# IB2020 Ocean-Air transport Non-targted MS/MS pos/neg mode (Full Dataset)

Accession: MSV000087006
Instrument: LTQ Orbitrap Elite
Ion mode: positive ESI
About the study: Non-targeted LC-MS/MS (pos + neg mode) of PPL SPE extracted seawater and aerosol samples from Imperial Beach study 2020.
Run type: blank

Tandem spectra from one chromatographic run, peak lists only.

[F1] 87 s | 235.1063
m_z: [235.1057, 151.0387, 111.0533, 207.0523, 217.1013, 169.9157, 214.7674, 125.8776, 229.9259]
abundance: [10000, 4949, 1707, 190, 155, 120, 118, 104, 103]

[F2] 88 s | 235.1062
m_z: [235.1056, 151.0386, 111.0532, 229.9285, 207.0543, 131.9745, 194.2039, 207.7658, 56.9144]
abundance: [10000, 4746, 1566, 292, 254, 175, 107, 103, 97]

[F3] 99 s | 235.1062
m_z: [235.1055, 151.0385, 111.0532, 207.0521, 207.0326, 217.1006, 193.8244, 229.9265, 227.0270, 204.9491, 62.0337]
abundance: [10000, 5054, 1968, 193, 176, 161, 117, 110, 110, 107, 103]

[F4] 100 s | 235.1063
m_z: [235.1058, 151.0388, 111.0533, 229.9263, 87.8804, 139.9208, 91.9401]
abundance: [10000, 4944, 1791, 181, 125, 107, 107]

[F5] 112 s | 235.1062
m_z: [235.1057, 151.0387, 111.0532, 229.9268, 204.0548, 165.8590, 53.9993, 183.9250, 207.0524, 207.9774, 193.1232, 210.1987]
abundance: [10000, 4775, 1553, 137, 127, 123, 122, 118, 111, 105, 104, 104]

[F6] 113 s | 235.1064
m_z: [235.1057, 151.0386, 111.0531, 207.0524, 229.9261, 213.8797, 179.8565, 155.0130, 71.0956, 104.9016, 93.9583, 93.9641, 58.0759, 96.8872]
abundance: [10000, 4285, 1639, 202, 191, 114, 103, 99, 96, 96, 91, 90, 89, 89]

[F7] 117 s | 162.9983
m_z: [139.9818, 116.9659]
abundance: [10000, 1558]

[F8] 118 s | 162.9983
m_z: [139.9818, 116.9657]
abundance: [10000, 1782]

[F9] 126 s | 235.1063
m_z: [235.1056, 151.0386, 111.0531, 229.9267, 207.0531, 116.8414, 92.0467, 175.0934, 87.9259, 131.9742, 92.9303, 53.9930, 68.0352, 110.0836]
abundance: [10000, 4285, 1558, 174, 171, 114, 113, 112, 107, 104, 102, 92, 90, 88]

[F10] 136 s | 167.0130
m_z: [143.9676, 120.9813, 84.0527, 68.9495, 115.8763, 75.9586]
abundance: [10000, 5868, 3816, 3712, 3517, 2995]

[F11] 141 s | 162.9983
m_z: [139.9818, 116.9658]
abundance: [10000, 1854]

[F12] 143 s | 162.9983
m_z: [139.9818, 116.9658]
abundance: [10000, 1588]

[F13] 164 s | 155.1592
m_z: [155.1590, 121.0979, 92.0602, 91.0540, 93.0666]
abundance: [10000, 7646, 2842, 1565, 157]

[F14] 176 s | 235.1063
m_z: [235.1057, 151.0387, 111.0533, 211.9268, 85.0827, 65.0191, 101.9672, 149.9902, 201.8811, 185.1676, 84.8972, 200.1492, 83.8757, 70.8936, 79.0998]
abundance: [10000, 4363, 1625, 177, 130, 118, 116, 116, 112, 107, 103, 100, 99, 97, 93]

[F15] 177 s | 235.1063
m_z: [235.1057, 151.0386, 111.0532, 211.9286, 136.9116, 82.0689, 127.1207, 59.9693, 179.1069, 85.0080, 215.7639, 128.1483, 125.9477, 66.0767, 61.9437]
abundance: [10000, 4897, 1515, 159, 137, 134, 131, 130, 118, 116, 116, 114, 105, 103, 100]

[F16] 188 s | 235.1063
m_z: [235.1058, 151.0388, 111.0533, 207.0529, 229.9278, 71.0440, 95.9034, 145.8314, 118.9741, 85.0923, 86.1219, 96.9947, 131.9736, 85.0487]
abundance: [10000, 4705, 1669, 204, 199, 171, 127, 127, 117, 114, 112, 110, 107, 101]

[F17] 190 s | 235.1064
m_z: [235.1057, 151.0387, 111.0532, 229.9261, 224.9025, 133.1526, 218.7523, 123.1371, 120.9292, 177.0476, 145.0676, 77.0175, 93.0804]
abundance: [10000, 5083, 1637, 186, 136, 123, 120, 117, 115, 115, 112, 109, 106]

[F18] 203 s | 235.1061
m_z: [235.1056, 151.0385, 111.0532, 118.8400, 72.9445, 64.0720, 139.9365, 185.0266, 181.1536, 203.0245, 221.1010, 229.9282, 57.0402, 207.0319, 106.0401, 56.9875]
abundance: [10000, 4629, 1694, 144, 135, 133, 132, 130, 123, 120, 119, 117, 117, 112, 111, 104]

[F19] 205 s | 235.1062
m_z: [235.1057, 151.0387, 111.0531, 229.9276, 95.0232, 119.8932, 62.9792]
abundance: [10000, 4556, 1487, 204, 141, 106, 94]

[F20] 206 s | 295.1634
m_z: [295.1628, 172.1241, 173.1259, 171.1205, 277.1524, 105.0330, 106.0366, 153.1098, 154.1133, 127.1301, 275.1463, 85.0837]
abundance: [10000, 2285, 2238, 2098, 523, 144, 106, 79, 66, 59, 55, 55]

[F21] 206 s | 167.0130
m_z: [143.9671, 140.9743, 57.9603, 79.9148, 128.0254, 66.9750, 55.0323]
abundance: [10000, 7188, 5057, 4466, 4035, 3820, 3705]

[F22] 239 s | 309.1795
m_z: [309.1779, 186.1394, 187.1416, 185.1357, 277.1508, 162.9633, 299.2705, 185.1576, 91.8990, 163.2134, 294.3366, 96.1272, 112.9887, 224.2864, 100.0429, 77.9218]
abundance: [10000, 3157, 2991, 2319, 164, 100, 100, 98, 97, 97, 96, 90, 89, 87, 85, 82]

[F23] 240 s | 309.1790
m_z: [309.1783, 187.1418, 186.1395, 185.1360, 277.1520, 105.0333, 199.0585, 74.1030, 119.0739, 215.2588, 181.1095, 292.7317]
abundance: [10000, 3130, 3096, 2471, 170, 118, 71, 68, 68, 67, 67, 64]

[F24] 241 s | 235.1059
m_z: [235.1057, 151.0386, 111.0532, 179.1074, 221.2402, 83.9769, 73.0457, 180.9882, 207.9280, 207.0552, 58.8954]
abundance: [10000, 4392, 1495, 198, 173, 170, 126, 124, 124, 115, 108]

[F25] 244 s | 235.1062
m_z: [235.1058, 151.0386, 111.0533, 229.9287, 119.8837, 79.1134, 149.1900, 79.9829, 69.9520, 151.0805]
abundance: [10000, 4719, 1718, 270, 144, 135, 135, 133, 121, 120]

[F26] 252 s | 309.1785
m_z: [309.1783, 186.1395, 187.1417, 185.1360, 277.1529, 85.0834, 105.0327]
abundance: [10000, 3044, 3035, 2773, 106, 74, 61]

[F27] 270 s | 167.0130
m_z: [143.9662, 120.9808, 149.0961, 71.9554, 56.9009, 79.9579, 122.1217, 61.0126]
abundance: [10000, 4884, 3839, 2985, 2585, 2224, 2216, 2164]

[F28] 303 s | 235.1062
m_z: [235.1056, 151.0386, 111.0532, 186.1332, 206.8468, 99.0459, 195.0222, 51.0412, 125.9658, 128.8632]
abundance: [10000, 5132, 1631, 222, 151, 146, 137, 135, 130, 126]

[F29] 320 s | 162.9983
m_z: [139.9819, 116.9658]
abundance: [10000, 1671]

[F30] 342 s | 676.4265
m_z: [201.1116, 245.1379, 289.1639, 89.0591, 133.0855, 333.1892, 227.1279, 571.8781, 287.0787, 306.9513, 224.0586, 571.9713, 99.0439, 261.9539, 569.9811, 164.1428, 252.2479, 552.4712, 278.9343, 94.0933, 143.9878, 54.9682]
abundance: [10000, 2793, 1903, 1370, 1235, 794, 618, 470, 371, 360, 355, 355, 355, 344, 341, 337, 333, 325, 318, 317, 296, 272]

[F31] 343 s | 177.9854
m_z: [119.0489, 125.0959, 97.1010, 83.0856, 72.9791, 153.1372, 122.9502, 110.1270, 76.9342]
abundance: [10000, 6795, 6708, 5309, 3854, 3516, 3467, 2939, 2804]

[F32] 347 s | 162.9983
m_z: [139.9818, 116.9657]
abundance: [10000, 1782]

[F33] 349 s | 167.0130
m_z: [143.9663, 120.9802, 132.8888, 87.0090, 118.9432]
abundance: [10000, 6372, 6317, 6287, 5942]

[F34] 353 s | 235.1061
m_z: [235.1055, 151.0386, 111.0532, 207.0540, 218.0980, 76.9272, 182.8380, 83.9567, 74.0362, 57.9585, 71.0348, 122.9733, 66.0391, 79.0756, 59.0779, 77.0421, 65.0312]
abundance: [10000, 4307, 1316, 277, 168, 162, 159, 154, 141, 140, 132, 131, 128, 126, 125, 122, 120]

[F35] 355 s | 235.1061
m_z: [235.1056, 151.0385, 111.0531, 209.9895, 207.0523, 57.0390, 107.0738, 57.0426, 164.9054, 68.0544, 212.8239, 94.0838, 68.9724, 82.9887, 74.0800, 82.9848]
abundance: [10000, 4990, 1731, 264, 188, 176, 172, 167, 166, 151, 148, 146, 143, 142, 140, 139]

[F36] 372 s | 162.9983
m_z: [139.9819, 116.9658]
abundance: [10000, 1704]

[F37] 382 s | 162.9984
m_z: [139.9819, 116.9658]
abundance: [10000, 1854]

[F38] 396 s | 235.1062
m_z: [235.1059, 151.0388, 111.0534, 162.8755, 229.9275, 135.1526, 111.9019, 73.0090, 151.9512, 141.1422, 102.8852, 177.1690, 116.1232]
abundance: [10000, 4639, 1660, 189, 178, 177, 153, 152, 152, 151, 149, 148, 143]

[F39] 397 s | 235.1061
m_z: [235.1057, 151.0386, 111.0530, 207.0532, 229.9286, 227.0776, 173.9197, 221.8460, 153.8922, 59.9556, 210.0045, 65.0884]
abundance: [10000, 4727, 1617, 268, 189, 184, 175, 174, 173, 163, 160, 145]

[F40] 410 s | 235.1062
m_z: [235.1059, 151.0386, 111.0534, 174.9612, 126.8901, 194.8538, 52.9735, 59.0851]
abundance: [10000, 4590, 1606, 174, 167, 167, 139, 132]

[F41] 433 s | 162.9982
m_z: [139.9817, 116.9657]
abundance: [10000, 1460]

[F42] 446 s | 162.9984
m_z: [139.9818, 116.9658]
abundance: [10000, 1696]

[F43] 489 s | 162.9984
m_z: [139.9819, 116.9659, 125.8724, 71.0983]
abundance: [10000, 1681, 314, 269]

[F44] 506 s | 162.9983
m_z: [139.9819, 116.9658, 126.1341, 61.9095]
abundance: [10000, 1486, 261, 214]

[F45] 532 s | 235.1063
m_z: [235.1061, 151.0390, 111.0535, 152.0423]
abundance: [10000, 4941, 1880, 259]

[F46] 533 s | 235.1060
m_z: [235.1059, 151.0389, 111.0534, 152.0422]
abundance: [10000, 4958, 2002, 279]

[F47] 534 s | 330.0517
m_z: [325.0458, 307.0353, 330.0511, 289.0236]
abundance: [10000, 5825, 1464, 358]

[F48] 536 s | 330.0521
m_z: [325.0461, 307.0351, 330.0523, 289.0272, 159.0500]
abundance: [10000, 5947, 1292, 316, 249]

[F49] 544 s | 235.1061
m_z: [235.1057, 151.0387, 111.0533]
abundance: [10000, 4443, 1537]

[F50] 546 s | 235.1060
m_z: [235.1055, 151.0386, 111.0533]
abundance: [10000, 4373, 1473]

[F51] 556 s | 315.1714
m_z: [315.1708, 170.0856, 154.1084, 171.0892, 153.1023, 114.9612, 186.1648, 155.1122, 181.0866]
abundance: [10000, 9067, 4885, 596, 463, 441, 424, 340, 239]

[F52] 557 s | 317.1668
m_z: [317.1679, 172.0810, 154.1082, 170.0854, 171.0891, 153.1021, 186.1646, 155.1120, 156.1147, 116.9569, 183.0813, 285.1095, 117.9630]
abundance: [10000, 5264, 3120, 1285, 476, 316, 299, 294, 269, 233, 142, 127, 108]

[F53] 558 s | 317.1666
m_z: [317.1679, 172.0811, 154.1083, 170.0855, 171.0889, 153.1021, 186.1647, 156.1143, 155.1120, 116.9568, 285.1098, 183.0810]
abundance: [10000, 5078, 3296, 1278, 513, 356, 295, 293, 272, 217, 115, 104]

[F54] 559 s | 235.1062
m_z: [235.1056, 151.0386, 111.0532]
abundance: [10000, 4614, 1626]

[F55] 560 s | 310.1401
m_z: [310.1391, 169.0793, 170.0854, 153.1021, 154.1084, 114.9612, 128.1217, 114.1085, 112.8399, 64.0949, 119.0353, 147.9727]
abundance: [10000, 6221, 3574, 3376, 1771, 399, 281, 249, 243, 238, 217, 210]

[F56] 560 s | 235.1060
m_z: [235.1056, 151.0387, 111.0533]
abundance: [10000, 4526, 1631]

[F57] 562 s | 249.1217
m_z: [249.1213, 111.0533, 165.0543, 151.0389]
abundance: [10000, 3330, 2808, 70]

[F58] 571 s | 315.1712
m_z: [315.1703, 170.0852, 154.1081, 186.1643, 153.1019, 114.9609, 181.0861, 283.1149]
abundance: [10000, 6172, 3147, 320, 317, 283, 223, 131]

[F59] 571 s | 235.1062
m_z: [235.1056, 151.0387, 111.0532]
abundance: [10000, 4736, 1737]

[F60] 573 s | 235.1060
m_z: [235.1057, 151.0388, 111.0533]
abundance: [10000, 4265, 1533]

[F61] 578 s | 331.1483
m_z: [170.0855, 331.1478, 202.1420, 114.9611, 181.0866, 115.9675, 116.9736, 154.1083]
abundance: [10000, 7881, 2283, 1153, 814, 413, 327, 204]

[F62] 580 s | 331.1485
m_z: [331.1477, 202.1418, 164.0010, 170.0854, 179.0531, 186.1647, 154.1083, 145.9906, 234.1137, 114.9606, 148.0233, 165.0067, 153.1006, 181.0858]
abundance: [10000, 6519, 4941, 4548, 3381, 3142, 2690, 1246, 930, 260, 205, 190, 176, 162]

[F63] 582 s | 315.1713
m_z: [315.1707, 170.0855, 154.1084, 153.1022, 186.1645, 114.9612, 181.0868, 283.1154]
abundance: [10000, 6079, 3245, 374, 344, 255, 166, 160]
